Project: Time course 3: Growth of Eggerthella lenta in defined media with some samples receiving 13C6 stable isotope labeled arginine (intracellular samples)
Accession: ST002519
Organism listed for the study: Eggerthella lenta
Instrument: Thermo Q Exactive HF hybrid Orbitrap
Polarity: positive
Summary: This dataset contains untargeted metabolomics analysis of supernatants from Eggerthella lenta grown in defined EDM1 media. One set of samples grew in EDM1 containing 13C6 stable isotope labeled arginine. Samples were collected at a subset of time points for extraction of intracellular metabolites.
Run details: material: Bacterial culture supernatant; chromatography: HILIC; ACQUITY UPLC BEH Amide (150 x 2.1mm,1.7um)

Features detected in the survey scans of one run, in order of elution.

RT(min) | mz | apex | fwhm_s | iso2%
10.72 | 214.149 | 2.7e5 | 5 | -
10.74 | 213.967 | 3.9e4 | 6 | -
10.74 | 198.134 | 2.9e4 | 7 | -
10.76 | 157.134 | 3.1e4 | 10 | -
10.76 | 160.031 | 3.0e4 | 32 | -
10.76 | 536.166 | 2.9e4 | 20 | -
10.76 | 157.974 | 2.9e4 | 10 | -
10.77 | 196.180 | 1.8e5 | 19 | -
10.77 | 214.977 | 1.1e5 | 8 | -
10.77 | 197.168 | 7.7e4 | 3 | -
10.77 | 158.036 | 5.4e4 | 5 | -
10.77 | 118.069 | 4.5e4 | 10 | -
10.77 | 650.899 | 2.7e4 | 6 | -
10.80 | 178.035 | 4.2e4 | 7 | -
10.81 | 196.153 | 8.8e4 | 6 | -
10.81 | 158.034 | 6.0e4 | 11 | -
10.81 | 161.026 | 3.7e4 | 39 | -
10.82 | 231.106 | 9.2e4 | 5 | -
10.82 | 227.220 | 4.2e4 | 7 | -
10.82 | 144.985 | 3.2e4 | 10 | -
10.84 | 74.060 | 2.2e5 | 21 | -
10.84 | 197.168 | 8.0e4 | 4 | -
10.85 | 214.212 | 6.7e4 | 22 | -
10.85 | 628.384 | 4.6e4 | 15 | -
10.85 | 95.973 | 3.2e4 | 39 | -
10.86 | 200.164 | 3.2e4 | 5 | -
10.87 | 196.220 | 7.1e4 | 21 | -
10.87 | 215.109 | 5.7e4 | 13 | -
10.87 | 197.092 | 3.1e4 | 7 | -
10.87 | 140.107 | 2.7e4 | 19 | -
10.88 | 214.116 | 2.1e5 | 5 | -
10.88 | 196.178 | 1.8e5 | 20 | -
10.88 | 197.168 | 1.1e5 | 11 | -
10.88 | 159.026 | 5.6e4 | 12 | -
10.88 | 74.079 | 4.4e4 | 15 | -
10.88 | 220.170 | 4.2e4 | 3 | -
10.88 | 193.930 | 4.1e4 | 16 | -
10.88 | 133.032 | 3.9e4 | 11 | -
10.88 | 125.006 | 3.1e4 | 19 | -
10.88 | 118.088 | 3.0e4 | 3 | -
10.88 | 121.087 | 2.7e4 | 12 | -
10.88 | 366.865 | 2.6e4 | 8 | -
10.89 | 214.067 | 2.6e5 | 13 | -
10.89 | 61.040 | 1.7e5 | 7 | -
10.89 | 144.986 | 2.9e4 | 6 | -
10.89 | 156.102 | 2.8e4 | 33 | -
10.89 | 146.137 | 2.8e4 | 5 | -
10.90 | 215.105 | 1.2e5 | 3 | -
10.90 | 214.123 | 9.6e4 | 14 | -
10.90 | 403.233 | 2.8e4 | 5 | -
10.90 | 165.064 | 2.7e4 | 29 | -
10.91 | 141.962 | 2.9e4 | 8 | -
10.91 | 111.968 | 2.6e4 | 10 | -
10.92 | 214.064 | 1.7e5 | 11 | -
10.92 | 213.974 | 5.9e4 | 25 | -
10.92 | 196.187 | 5.2e4 | 11 | -
10.92 | 540.331 | 5.1e4 | 20 | -
10.92 | 536.166 | 2.6e4 | 7 | -
10.94 | 86.060 | 2.8e5 | 12 | -
10.94 | 105.045 | 2.5e5 | 49 | -
10.94 | 136.062 | 1.7e5 | 68 | -
10.94 | 218.153 | 6.7e4 | 58 | -
10.94 | 215.077 | 4.8e4 | 8 | -
10.94 | 142.991 | 3.1e4 | 21 | -
10.94 | 153.102 | 2.7e4 | 23 | -
10.95 | 140.996 | 9.2e4 | 2 | -
10.95 | 169.097 | 2.6e4 | 6 | -
10.96 | 470.812 | 4.5e4 | 13 | -
10.96 | 159.026 | 4.1e4 | 9 | -
10.96 | 471.796 | 3.8e4 | 11 | -
10.96 | 152.128 | 2.8e4 | 5 | -
10.96 | 512.823 | 2.7e4 | 5 | -
10.97 | 131.118 | 2.7e5 | 154 | -
10.97 | 214.133 | 8.3e4 | 9 | -
10.97 | 157.974 | 3.2e4 | 20 | -
10.97 | 182.962 | 3.0e4 | 17 | -
10.97 | 137.071 | 3.0e4 | 9 | -
10.98 | 78.042 | 5.8e4 | 5 | -
10.98 | 218.084 | 4.6e4 | 131 | -
10.98 | 89.071 | 4.6e4 | 32 | -
10.98 | 160.116 | 3.2e4 | 16 | -
10.98 | 103.054 | 3.1e4 | 4 | -
10.98 | 140.082 | 3.0e4 | 6 | -
10.98 | 73.076 | 2.8e4 | 8 | -
10.98 | 129.980 | 2.6e4 | 7 | -
11.00 | 61.040 | 2.0e5 | 7 | -
11.00 | 216.081 | 1.2e5 | 4 | -
11.00 | 140.997 | 4.3e4 | 9 | -
11.01 | 200.074 | 6.5e4 | 19 | -
11.01 | 88.022 | 3.3e4 | 98 | -
11.03 | 213.975 | 5.9e4 | 11 | -
11.04 | 74.060 | 2.4e5 | 9 | -
11.04 | 119.086 | 8.8e4 | 23 | -
11.04 | 217.082 | 4.3e4 | 24 | -
11.04 | 228.232 | 3.9e4 | 10 | -
11.05 | 231.106 | 1.3e5 | 33 | -
11.05 | 216.074 | 8.4e4 | 66 | -
11.05 | 160.031 | 4.2e4 | 36 | -
11.05 | 166.098 | 2.7e4 | 25 | -
11.06 | 73.089 | 3.8e4 | 12 | -
11.06 | 85.076 | 3.3e4 | 25 | -
11.07 | 420.319 | 3.0e4 | 15 | -
11.08 | 86.060 | 2.8e5 | 10 | -
11.08 | 105.954 | 1.3e5 | 68 | -
11.08 | 144.985 | 3.3e4 | 5 | -
11.08 | 142.991 | 2.9e4 | 7 | -
11.08 | 174.113 | 2.6e4 | 5 | -
11.09 | 196.152 | 7.0e4 | 32 | -
11.09 | 196.119 | 6.1e4 | 13 | -
11.09 | 219.048 | 6.0e4 | 35 | -
11.09 | 470.812 | 4.8e4 | 7 | -
11.09 | 100.077 | 4.1e4 | 38 | -
11.09 | 650.397 | 3.2e4 | 24 | -
11.09 | 495.814 | 2.8e4 | 7 | -
11.11 | 214.150 | 3.1e5 | 8 | -
11.11 | 214.057 | 9.1e4 | 2 | -
11.11 | 228.233 | 4.2e4 | 11 | -
11.11 | 198.134 | 2.6e4 | 9 | -
11.12 | 196.943 | 3.7e4 | 5 | -
11.12 | 230.086 | 3.6e4 | 11 | -
11.12 | 628.885 | 3.4e4 | 22 | -
11.12 | 100.078 | 3.3e4 | 5 | -
11.12 | 150.092 | 2.9e4 | 5 | -
11.13 | 196.180 | 1.6e5 | 21 | -
11.13 | 215.105 | 1.2e5 | 19 | -
11.13 | 197.168 | 8.7e4 | 5 | -
11.13 | 159.026 | 5.4e4 | 9 | -
11.13 | 100.932 | 2.6e4 | 13 | -
11.14 | 214.202 | 5.8e4 | 5 | -
11.14 | 141.962 | 2.9e4 | 4 | -
11.15 | 119.086 | 7.8e4 | 9 | -
11.15 | 195.123 | 4.9e4 | 14 | -
11.15 | 99.092 | 4.7e4 | 26 | -
11.16 | 198.196 | 6.3e4 | 11 | -
11.16 | 299.913 | 3.5e4 | 4 | -
11.16 | 154.123 | 2.6e4 | 7 | -
11.17 | 214.030 | 2.7e5 | 3 | -
11.17 | 61.040 | 2.2e5 | 6 | -
11.18 | 213.213 | 1.7e5 | 14 | -
11.19 | 215.150 | 4.5e4 | 3 | -
11.19 | 198.193 | 3.7e4 | 5 | -
11.19 | 130.967 | 3.2e4 | 32 | -
11.20 | 214.067 | 2.6e5 | 6 | -
11.20 | 102.091 | 1.1e5 | 42 | -
11.20 | 78.042 | 5.9e4 | 5 | -
11.20 | 219.048 | 5.3e4 | 7 | -
11.20 | 62.060 | 3.1e4 | 13 | -
11.20 | 188.129 | 3.0e4 | 7 | -
11.20 | 138.055 | 2.9e4 | 13 | -
11.20 | 124.039 | 2.8e4 | 15 | -
11.22 | 86.060 | 3.1e5 | 7 | -
11.22 | 84.044 | 1.3e5 | 50 | -
11.22 | 196.156 | 9.1e4 | 17 | -
11.22 | 214.010 | 4.2e4 | 5 | -
11.22 | 196.188 | 3.9e4 | 10 | -
11.22 | 495.814 | 2.6e4 | 13 | -
11.22 | 137.071 | 2.6e4 | 9 | -
11.26 | 215.081 | 1.2e5 | 9 | -
11.26 | 214.053 | 1.1e5 | 9 | -
11.26 | 119.086 | 7.8e4 | 9 | -
11.27 | 214.040 | 5.8e4 | 5 | -
11.27 | 158.035 | 5.5e4 | 4 | -
11.28 | 288.197 | 3.5e4 | 9 | -
11.29 | 88.076 | 2.5e5 | 29 | -
11.29 | 214.312 | 5.4e4 | 4 | -
11.29 | 220.170 | 4.2e4 | 26 | -
11.29 | 143.118 | 3.8e4 | 61 | -
11.29 | 213.866 | 3.8e4 | 5 | -
11.29 | 155.082 | 3.6e4 | 36 | -
11.29 | 230.890 | 3.4e4 | 4 | -
11.29 | 182.962 | 3.3e4 | 9 | -
11.31 | 144.986 | 2.7e4 | 5 | -
11.32 | 100.077 | 4.1e4 | 21 | -
11.32 | 118.088 | 3.5e4 | 15 | -
11.32 | 158.154 | 3.2e4 | 20 | -
11.33 | 61.040 | 2.2e5 | 4 | -
11.33 | 157.020 | 3.1e4 | 23 | -
11.34 | 215.109 | 4.9e4 | 7 | -
11.34 | 159.026 | 4.9e4 | 7 | -
11.35 | 231.111 | 1.6e5 | 28 | -
11.35 | 84.081 | 1.5e5 | 35 | -
11.35 | 200.074 | 5.7e4 | 25 | -
11.35 | 196.187 | 4.9e4 | 4 | -
11.35 | 173.128 | 4.0e4 | 47 | -
11.35 | 470.812 | 3.2e4 | 5 | -
11.35 | 141.962 | 3.0e4 | 13 | -
11.35 | 60.081 | 3.0e4 | 19 | -
11.35 | 200.164 | 2.9e4 | 12 | -
11.35 | 161.026 | 2.8e4 | 24 | -
11.35 | 139.050 | 2.6e4 | 21 | -
11.36 | 78.042 | 5.8e4 | 5 | -
11.36 | 214.205 | 5.1e4 | 21 | -
11.36 | 606.872 | 4.4e4 | 10 | -
11.36 | 146.060 | 2.9e4 | 9 | -
11.38 | 88.076 | 2.5e5 | 13 | -
11.38 | 215.105 | 1.3e5 | 7 | -
11.38 | 87.044 | 2.7e4 | 15 | -
11.39 | 61.040 | 2.2e5 | 5 | -
11.39 | 73.089 | 3.2e4 | 8 | -
11.40 | 198.177 | 2.5e5 | 5 | -
11.40 | 214.116 | 2.1e5 | 8 | -
11.40 | 214.060 | 1.7e5 | 15 | -
11.40 | 216.074 | 8.2e4 | 32 | -
11.42 | 159.027 | 5.8e4 | 22 | -
11.42 | 562.846 | 2.9e4 | 14 | -
11.43 | 214.127 | 1.0e5 | 11 | -
11.43 | 214.057 | 1.0e5 | 6 | -
11.43 | 214.048 | 7.3e4 | 31 | -
11.43 | 196.220 | 5.9e4 | 34 | -
11.43 | 193.930 | 5.0e4 | 31 | -
11.44 | 114.066 | 1.3e5 | 7 | -
11.44 | 214.055 | 1.1e5 | 13 | -
11.44 | 197.168 | 8.5e4 | 27 | -
11.44 | 76.076 | 2.6e4 | 23 | -
11.44 | 98.071 | 2.6e4 | 15 | -
11.45 | 119.086 | 7.3e4 | 3 | -
11.45 | 142.123 | 2.8e4 | 16 | -
11.45 | 74.098 | 2.6e4 | 5 | -
11.47 | 540.331 | 3.7e4 | 22 | -
11.49 | 140.996 | 9.0e4 | 4 | -
11.49 | 181.988 | 2.7e4 | 8 | -
11.52 | 198.177 | 2.5e5 | 16 | -
11.52 | 77.037 | 7.4e4 | 7 | -
11.52 | 219.048 | 5.6e4 | 14 | -
11.52 | 106.049 | 3.3e4 | 23 | -
11.52 | 157.974 | 3.2e4 | 24 | -
11.52 | 73.089 | 3.2e4 | 6 | -
11.54 | 74.060 | 3.0e5 | 7 | -
11.54 | 101.071 | 2.7e4 | 7 | -
11.55 | 198.196 | 8.0e4 | 3 | -
11.55 | 218.153 | 4.9e4 | 16 | -
11.55 | 228.232 | 3.8e4 | 15 | -
11.55 | 100.078 | 3.3e4 | 5 | -
11.56 | 118.069 | 4.7e4 | 13 | -
11.56 | 536.166 | 2.6e4 | 6 | -
11.57 | 215.151 | 4.4e4 | 17 | -
11.59 | 214.040 | 7.7e4 | 12 | -
11.60 | 84.960 | 3.0e5 | 3 | -
11.60 | 100.112 | 1.5e5 | 50 | -
11.60 | 214.043 | 6.9e4 | 6 | -
11.60 | 288.197 | 4.7e4 | 9 | -
11.60 | 140.082 | 3.4e4 | 18 | -
11.61 | 88.076 | 2.5e5 | 5 | -
11.61 | 70.065 | 2.5e5 | 25 | -
11.61 | 214.130 | 6.2e4 | 7 | -
11.61 | 141.962 | 3.6e4 | 8 | -
11.61 | 167.118 | 2.8e4 | 5 | -
11.61 | 185.093 | 2.7e4 | 8 | -
11.61 | 126.091 | 2.6e4 | 32 | -
11.63 | 215.081 | 1.1e5 | 4 | -
11.63 | 214.119 | 1.1e5 | 13 | -
11.63 | 196.152 | 7.8e4 | 8 | -
11.63 | 214.205 | 6.5e4 | 8 | -
11.63 | 195.123 | 4.6e4 | 10 | -
11.63 | 171.113 | 3.5e4 | 18 | -
11.63 | 628.885 | 3.3e4 | 11 | -
11.63 | 198.134 | 3.1e4 | 5 | -
11.63 | 119.100 | 2.7e4 | 9 | -
11.63 | 169.097 | 2.6e4 | 26 | -
11.64 | 158.019 | 7.3e4 | 24 | -
11.64 | 214.138 | 6.1e4 | 10 | -
11.64 | 158.038 | 2.6e4 | 7 | -
11.65 | 198.174 | 5.8e4 | 6 | -
11.65 | 217.083 | 3.3e4 | 7 | -
11.65 | 183.113 | 2.9e4 | 15 | -
11.65 | 141.066 | 2.7e4 | 14 | -
11.66 | 214.067 | 2.9e5 | 3 | -
11.67 | 195.122 | 4.5e4 | 25 | -
11.67 | 518.318 | 3.7e4 | 20 | -
11.67 | 142.948 | 3.6e4 | 5 | -
11.67 | 73.089 | 3.4e4 | 7 | -
11.67 | 153.102 | 3.3e4 | 33 | -
11.67 | 170.117 | 3.1e4 | 48 | -
11.68 | 196.183 | 1.5e5 | 8 | -
11.68 | 213.968 | 6.4e4 | 18 | -
11.68 | 74.098 | 3.6e4 | 30 | -
11.68 | 131.090 | 3.2e4 | 6 | -
11.68 | 540.834 | 2.8e4 | 4 | -
11.69 | 69.045 | 3.6e4 | 35 | -
11.69 | 200.075 | 3.3e4 | 4 | -
11.70 | 227.220 | 4.0e4 | 8 | -
11.70 | 115.084 | 2.9e4 | 6 | -
11.72 | 61.040 | 2.8e5 | 4 | -
11.72 | 117.091 | 3.3e4 | 27 | -
11.73 | 214.977 | 1.3e5 | 14 | -
11.73 | 119.086 | 7.9e4 | 20 | -
11.73 | 196.222 | 6.3e4 | 13 | -
11.73 | 130.967 | 3.8e4 | 5 | -
11.73 | 121.087 | 3.5e4 | 48 | -
11.73 | 562.846 | 3.3e4 | 5 | -
11.73 | 128.019 | 3.3e4 | 7 | -
11.73 | 160.116 | 3.1e4 | 7 | -
11.73 | 160.097 | 2.7e4 | 11 | -
11.74 | 95.973 | 3.4e4 | 4 | -
11.74 | 166.098 | 3.0e4 | 36 | -
11.76 | 70.065 | 2.0e5 | 7 | -
11.76 | 84.081 | 1.9e5 | 9 | -
11.76 | 214.126 | 1.4e5 | 5 | -
11.76 | 215.105 | 1.3e5 | 16 | -
11.76 | 197.168 | 9.3e4 | 10 | -
11.76 | 198.196 | 6.9e4 | 15 | -
11.76 | 158.035 | 6.2e4 | 14 | -
11.76 | 133.032 | 3.6e4 | 14 | -
11.76 | 76.076 | 3.4e4 | 17 | -
11.77 | 158.034 | 5.4e4 | 11 | -
11.77 | 215.112 | 5.2e4 | 12 | -
11.77 | 229.200 | 5.1e4 | 13 | -
11.77 | 88.022 | 3.0e4 | 13 | -
11.78 | 196.152 | 5.9e4 | 10 | -
11.79 | 213.869 | 4.0e4 | 7 | -
11.81 | 158.019 | 7.5e4 | 13 | -
11.81 | 139.050 | 4.0e4 | 10 | -
11.81 | 184.134 | 3.5e4 | 13 | -
11.81 | 161.026 | 3.5e4 | 7 | -
11.81 | 141.962 | 3.3e4 | 10 | -
11.81 | 157.134 | 2.6e4 | 7 | -
11.82 | 220.171 | 3.6e4 | 16 | -
11.83 | 214.145 | 3.2e5 | 13 | -
11.83 | 125.006 | 2.7e4 | 24 | -
11.85 | 74.060 | 3.1e5 | 5 | -
11.85 | 84.081 | 1.7e5 | 7 | -
11.85 | 156.102 | 4.0e4 | 10 | -
11.85 | 140.107 | 3.8e4 | 11 | -
11.85 | 87.044 | 2.9e4 | 19 | -
11.85 | 462.147 | 2.7e4 | 8 | -
11.85 | 100.932 | 2.7e4 | 3 | -
11.85 | 115.123 | 2.6e4 | 3 | -
11.85 | 185.093 | 2.6e4 | 13 | -
11.86 | 276.897 | 3.6e4 | 7 | -
11.86 | 89.042 | 2.6e4 | 11 | -
11.87 | 213.208 | 1.0e5 | 6 | -
11.87 | 216.074 | 7.5e4 | 7 | -
11.87 | 214.214 | 4.6e4 | 6 | -
11.88 | 119.086 | 7.8e4 | 6 | -
11.89 | 453.786 | 4.2e4 | 20 | -
11.91 | 214.125 | 9.3e4 | 6 | -
11.92 | 158.949 | 2.6e4 | 12 | -
11.94 | 61.040 | 3.0e5 | 14 | -
11.94 | 214.119 | 1.5e5 | 7 | -
11.94 | 220.170 | 4.0e4 | 4 | -
11.94 | 168.920 | 2.6e4 | 3 | -
11.95 | 100.112 | 1.5e5 | 11 | -
11.95 | 118.069 | 4.4e4 | 11 | -
11.95 | 73.089 | 3.5e4 | 11 | -
11.95 | 183.113 | 2.8e4 | 5 | -
11.95 | 536.166 | 2.8e4 | 7 | -
11.97 | 196.153 | 5.6e4 | 5 | -
11.97 | 169.097 | 3.9e4 | 20 | -
